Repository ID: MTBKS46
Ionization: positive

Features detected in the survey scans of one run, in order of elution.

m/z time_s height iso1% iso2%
182.985 1419 7.1e5 - -
288.032 1419 4.3e5 - -
238.050 1419 4.2e5 - -
203.000 1419 3.6e5 - -
150.041 1419 2.2e5 - -
200.000 1419 2.0e5 - -
215.139 1419 2.0e5 - -
115.964 1419 1.8e5 - -
167.529 1419 1.6e5 - -
218.044 1422 4.2e5 - -
156.991 1422 3.9e5 - -
159.969 1422 3.5e5 - -
154.990 1422 2.9e5 - -
293.175 1422 2.9e5 - -
275.889 1422 2.8e5 - -
143.959 1422 2.4e5 - -
121.122 1422 2.3e5 - -
113.964 1425 5.5e5 - -
203.971 1425 3.6e5 - -
241.884 1425 3.3e5 - -
172.018 1425 3.1e5 - -
199.013 1425 2.2e5 - -
126.998 1425 2.2e5 - -
188.067 1425 2.1e5 - -
145.954 1425 1.9e5 - -
141.983 1425 1.8e5 - -
174.957 1425 1.5e5 - -
168.051 1428 3.1e5 - -
270.022 1428 3.0e5 - -
284.911 1428 2.4e5 - -
187.082 1428 2.2e5 - -
157.083 1431 3.1e5 - -
219.027 1431 2.9e5 - -
177.034 1435 4.7e5 - -
174.034 1435 4.2e5 - -
205.016 1435 3.0e5 - -
197.014 1435 2.9e5 - -
156.010 1435 2.8e5 - -
130.979 1435 1.8e5 - -
172.977 1435 1.7e5 - -
270.022 1438 3.7e5 - -
135.101 1438 2.3e5 - -
111.020 1441 4.7e5 - -
158.986 1441 2.3e5 - -
187.081 1441 2.3e5 - -
203.000 1441 2.1e5 - -
1492.817 1441 1.8e5 - -
275.164 1444 3.1e5 - -
130.979 1444 2.2e5 - -
159.026 1444 2.0e5 - -
141.983 1444 1.9e5 - -
177.992 1444 1.8e5 - -
252.102 1444 1.8e5 - -
182.190 1444 1.7e5 - -
182.985 1447 7.6e5 - -
141.959 1447 6.3e5 - -
186.981 1447 4.8e5 - -
186.058 1447 4.2e5 - -
159.969 1447 4.2e5 - -
238.050 1447 4.1e5 - -
207.159 1447 4.1e5 - -
203.085 1447 3.4e5 - -
218.044 1447 3.1e5 - -
174.021 1447 2.9e5 - -
229.097 1447 2.9e5 - -
200.996 1447 2.4e5 - -
307.190 1447 2.4e5 - -
337.975 1447 2.4e5 - -
169.045 1447 2.3e5 - -
202.996 1447 2.0e5 - -
134.987 1447 1.9e5 - -
175.018 1447 1.6e5 - -
156.010 1450 3.1e5 - -
139.988 1450 2.9e5 - -
178.991 1450 2.8e5 - -
171.099 1450 1.8e5 - -
114.984 1450 1.6e5 - -
199.975 1450 1.6e5 - -
199.169 1450 1.5e5 - -
101.149 1453 6.4e5 - -
185.985 1453 3.1e5 - -
154.990 1453 2.7e5 - -
382.223 1453 2.5e5 - -
388.121 1453 2.2e5 - -
167.530 1453 2.1e5 - -
149.956 1453 1.9e5 - -
107.541 1453 1.6e5 - -
237.185 1457 6.8e5 - -
219.019 1457 6.2e5 - -
199.013 1457 2.8e5 - -
158.974 1457 2.3e5 - -
203.000 1457 2.3e5 - -
115.964 1457 2.2e5 - -
161.969 1457 1.7e5 - -
201.976 1460 7.5e5 - -
170.033 1460 5.8e5 - -
100.510 1460 3.7e5 - -
143.959 1460 3.4e5 - -
216.028 1460 2.4e5 - -
238.449 1460 2.3e5 - -
160.989 1460 2.1e5 - -
288.032 1463 3.8e5 - -
225.091 1463 3.6e5 - -
203.971 1463 3.0e5 - -
292.084 1463 2.8e5 - -
140.996 1463 2.5e5 - -
243.019 1463 2.2e5 - -
112.018 1466 3.2e5 - -
292.586 1466 2.2e5 - -
169.045 1466 1.7e5 - -
177.034 1469 5.1e5 - -
218.044 1469 3.1e5 - -
172.977 1469 2.6e5 - -
229.141 1469 2.5e5 - -
155.003 1469 2.4e5 - -
174.006 1469 2.0e5 - -
182.962 1469 1.7e5 - -
145.553 1472 4.1e5 - -
156.991 1472 3.6e5 - -
168.051 1472 2.4e5 - -
155.995 1472 1.4e5 - -
201.976 1475 7.1e5 - -
141.959 1475 6.8e5 - -
113.964 1475 3.9e5 - -
186.058 1475 3.6e5 - -
159.969 1475 3.2e5 - -
219.986 1475 1.7e5 - -
288.032 1479 3.0e5 - -
174.021 1479 2.9e5 - -
178.991 1479 2.1e5 - -
126.998 1479 2.1e5 - -
229.141 1479 1.9e5 - -
207.159 1482 3.7e5 - -
241.884 1482 3.6e5 - -
177.992 1482 3.5e5 - -
171.099 1482 2.7e5 - -
201.102 1482 1.8e5 - -
186.980 1485 2.9e5 - -
236.034 1485 2.8e5 - -
158.974 1485 2.6e5 - -
238.050 1488 3.6e5 - -
275.889 1488 2.7e5 - -
155.003 1488 2.4e5 - -
202.011 1488 2.4e5 - -
158.525 1491 5.2e5 - -
218.044 1491 3.8e5 - -
149.519 1491 3.2e5 - -
113.964 1491 3.2e5 - -
157.083 1491 2.9e5 - -
205.016 1491 2.3e5 - -
201.993 1491 1.9e5 - -
216.653 1491 1.8e5 - -
204.138 1491 1.6e5 - -
170.032 1494 5.5e5 - -
156.991 1494 3.9e5 - -
214.090 1494 3.8e5 - -
143.959 1494 3.1e5 - -
141.983 1494 2.7e5 - -
178.991 1494 2.5e5 - -
337.975 1494 2.1e5 - -
160.949 1494 1.8e5 - -
121.122 1494 1.7e5 - -
1496.323 1494 1.6e5 - -
182.985 1497 7.3e5 - -
101.149 1497 6.2e5 - -
1491.598 1497 1.5e5 - -
100.510 1501 3.7e5 - -
433.331 1501 2.9e5 - -
174.957 1501 2.5e5 - -
158.986 1501 2.0e5 - -
159.026 1501 1.9e5 - -
168.051 1501 1.7e5 - -
270.022 1504 3.9e5 - -
251.164 1504 2.6e5 - -
113.060 1504 2.3e5 - -
199.975 1504 2.3e5 - -
177.992 1504 2.1e5 - -
203.000 1504 2.0e5 - -
167.530 1504 1.8e5 - -
1492.454 1504 1.6e5 - -
159.969 1507 3.5e5 - -
157.083 1507 2.7e5 - -
216.653 1507 2.6e5 - -
197.014 1507 2.4e5 - -
219.174 1507 1.9e5 - -
1491.926 1507 1.8e5 - -
160.989 1507 1.7e5 - -
182.962 1507 1.6e5 - -
139.988 1510 2.7e5 - -
203.086 1510 2.4e5 - -
211.092 1510 2.4e5 - -
140.996 1510 1.9e5 - -
1494.457 1510 1.7e5 - -
1493.339 1510 1.6e5 - -
1494.849 1510 1.6e5 - -
275.164 1513 3.1e5 - -
202.011 1513 2.6e5 - -
172.956 1513 2.4e5 - -
145.954 1513 1.9e5 - -
1494.812 1513 1.5e5 - -
172.018 1513 1.4e5 - -
1496.364 1513 1.4e5 - -
1495.619 1513 1.3e5 - -
221.043 1516 3.7e5 - -
292.084 1516 3.5e5 - -
143.959 1516 2.7e5 - -
144.982 1516 2.0e5 - -
1492.481 1516 1.6e5 - -
1490.249 1516 1.6e5 - -
1491.897 1516 1.5e5 - -
1491.537 1516 1.4e5 - -
225.091 1519 2.9e5 - -
203.081 1519 2.7e5 - -
154.990 1519 2.5e5 - -
201.102 1519 2.1e5 - -
1494.000 1519 2.0e5 - -
121.122 1519 1.9e5 - -
177.992 1519 1.7e5 - -
182.190 1519 1.5e5 - -
141.959 1523 7.5e5 - -
100.510 1523 4.3e5 - -
174.021 1523 2.3e5 - -
169.045 1523 2.3e5 - -
250.467 1523 2.3e5 - -
183.078 1523 2.0e5 - -
215.139 1523 2.0e5 - -
252.102 1523 1.9e5 - -
1488.917 1523 1.7e5 - -
1492.233 1523 1.4e5 - -
121.122 1526 1.8e5 - -
126.998 1526 1.8e5 - -
1498.868 1526 1.6e5 - -
1488.795 1526 1.4e5 107 -
157.083 1529 3.1e5 - -
284.911 1529 2.9e5 - -
169.045 1529 2.2e5 - -
178.991 1529 2.0e5 - -
179.559 1529 1.8e5 - -
143.958 1529 1.8e5 - -
182.962 1529 1.8e5 - -
205.016 1529 1.7e5 - -
171.099 1529 1.6e5 - -
111.020 1532 4.5e5 - -
174.034 1532 4.4e5 - -
141.983 1532 3.1e5 - -
229.141 1532 2.3e5 - -
1492.532 1532 2.2e5 - -
158.986 1532 2.0e5 - -
1496.846 1532 2.0e5 - -
155.995 1532 1.7e5 - -
1493.920 1532 1.6e5 - -
201.976 1535 7.0e5 - -
186.981 1535 5.9e5 - -
112.018 1535 3.6e5 - -
270.022 1535 2.9e5 - -
187.081 1535 2.8e5 - -
186.980 1535 2.1e5 - -
276.052 1538 3.7e5 - -
185.985 1538 2.7e5 - -
135.102 1538 2.6e5 - -
255.970 1538 2.4e5 - -
174.957 1538 2.3e5 - -
170.534 1538 2.0e5 - -
278.048 1541 2.7e5 - -
215.139 1541 2.6e5 - -
108.517 1541 2.1e5 - -
202.016 1541 1.8e5 - -
186.058 1545 4.8e5 - -
158.974 1545 3.1e5 - -
202.996 1545 2.9e5 - -
188.054 1545 2.5e5 - -
160.949 1545 2.0e5 - -
115.964 1545 1.6e5 - -
381.084 1548 6.1e5 - -
149.023 1548 5.9e5 - -
241.884 1548 3.4e5 - -
156.991 1548 3.3e5 - -
180.038 1548 3.3e5 - -
214.089 1548 3.3e5 - -
182.036 1548 3.2e5 - -
317.115 1548 2.9e5 - -
139.988 1548 2.9e5 - -
216.653 1548 2.7e5 - -
211.092 1548 2.6e5 - -
229.141 1548 2.1e5 - -
178.990 1548 1.9e5 - -
320.043 1548 1.9e5 - -
187.081 1548 1.7e5 - -
261.980 1551 7.9e5 - -
149.023 1551 7.4e5 - -
219.990 1551 3.7e5 - -
149.022 1551 3.6e5 - -
263.980 1551 2.9e5 - -
238.449 1551 2.6e5 - -
113.060 1551 2.3e5 - -
206.631 1551 1.9e5 - -
101.149 1554 7.0e5 - -
381.755 1554 4.3e5 - -
185.985 1554 3.0e5 - -
228.161 1554 2.8e5 - -
203.081 1554 2.2e5 - -
161.969 1554 2.1e5 - -
135.101 1554 2.0e5 - -
141.959 1557 6.0e5 - -
156.990 1557 3.4e5 - -
170.032 1560 5.4e5 - -
225.091 1560 3.2e5 - -
215.139 1560 3.2e5 - -
218.044 1560 2.7e5 - -
126.998 1560 2.2e5 - -
178.991 1560 2.0e5 - -
141.983 1560 1.8e5 - -
159.969 1563 4.3e5 - -
275.164 1563 3.6e5 - -
156.011 1563 3.2e5 - -
174.021 1563 3.1e5 - -
243.884 1563 2.8e5 - -
293.175 1563 2.5e5 - -
141.983 1563 2.0e5 - -
142.991 1563 1.5e5 - -
419.087 1566 6.1e5 - -
174.034 1566 3.6e5 - -
207.159 1566 3.3e5 - -
113.060 1566 2.5e5 - -
237.185 1566 2.4e5 - -
145.966 1566 1.9e5 - -
229.444 1566 1.8e5 - -
130.979 1566 1.8e5 - -
252.102 1566 1.5e5 - -
207.159 1570 3.7e5 - -
253.644 1570 2.0e5 - -
149.519 1573 3.3e5 - -
203.971 1573 3.2e5 - -
202.996 1573 2.7e5 - -
197.014 1573 2.5e5 - -
140.996 1573 2.0e5 - -
182.985 1576 6.3e5 - -
186.981 1576 5.4e5 - -
157.083 1576 2.7e5 - -
113.964 1576 2.4e5 - -
170.033 1579 4.4e5 - -
292.084 1579 4.2e5 - -
188.054 1579 4.0e5 - -
112.018 1579 3.1e5 - -
333.282 1579 2.6e5 - -
185.985 1579 2.6e5 - -
174.006 1579 1.9e5 - -
156.990 1579 1.8e5 - -
433.331 1582 4.4e5 - -
238.050 1582 3.2e5 - -
198.642 1582 2.7e5 - -
241.884 1582 2.3e5 - -
126.998 1582 1.8e5 - -
199.013 1582 1.8e5 - -
203.000 1582 1.8e5 - -
420.319 1585 6.6e5 - -
145.549 1585 6.3e5 - -
143.959 1585 2.5e5 - -
236.034 1585 2.2e5 - -
155.003 1585 2.1e5 - -
159.026 1585 1.8e5 - -
203.086 1588 3.5e5 - -
101.149 1588 2.5e5 - -
177.034 1592 2.8e5 - -
135.102 1592 1.8e5 - -
207.159 1595 5.1e5 - -
381.755 1595 4.7e5 - -
203.081 1595 4.1e5 - -
158.524 1595 3.7e5 - -
188.054 1595 3.2e5 - -
135.101 1595 2.8e5 - -
219.986 1595 2.7e5 - -
182.190 1595 2.4e5 - -
187.081 1595 2.4e5 - -
214.119 1595 2.0e5 - -
178.991 1595 2.0e5 - -
284.911 1598 3.0e5 - -
225.091 1598 2.9e5 - -
228.161 1598 2.0e5 - -
219.027 1598 1.9e5 - -
158.525 1601 5.9e5 - -
111.020 1601 5.5e5 - -
143.959 1601 2.8e5 - -
524.319 1601 2.2e5 - -
177.992 1601 2.0e5 - -
174.957 1601 1.8e5 - -
228.161 1601 1.8e5 - -
107.541 1601 1.7e5 - -
135.101 1604 2.7e5 - -
169.045 1604 2.6e5 - -
174.034 1604 2.6e5 - -
236.034 1604 2.5e5 - -
145.954 1604 1.6e5 - -
292.084 1607 4.7e5 - -
112.018 1607 3.2e5 - -
185.985 1607 1.9e5 - -
201.102 1607 1.7e5 - -
381.755 1610 6.7e5 - -
101.149 1610 5.6e5 - -
214.090 1610 4.3e5 - -
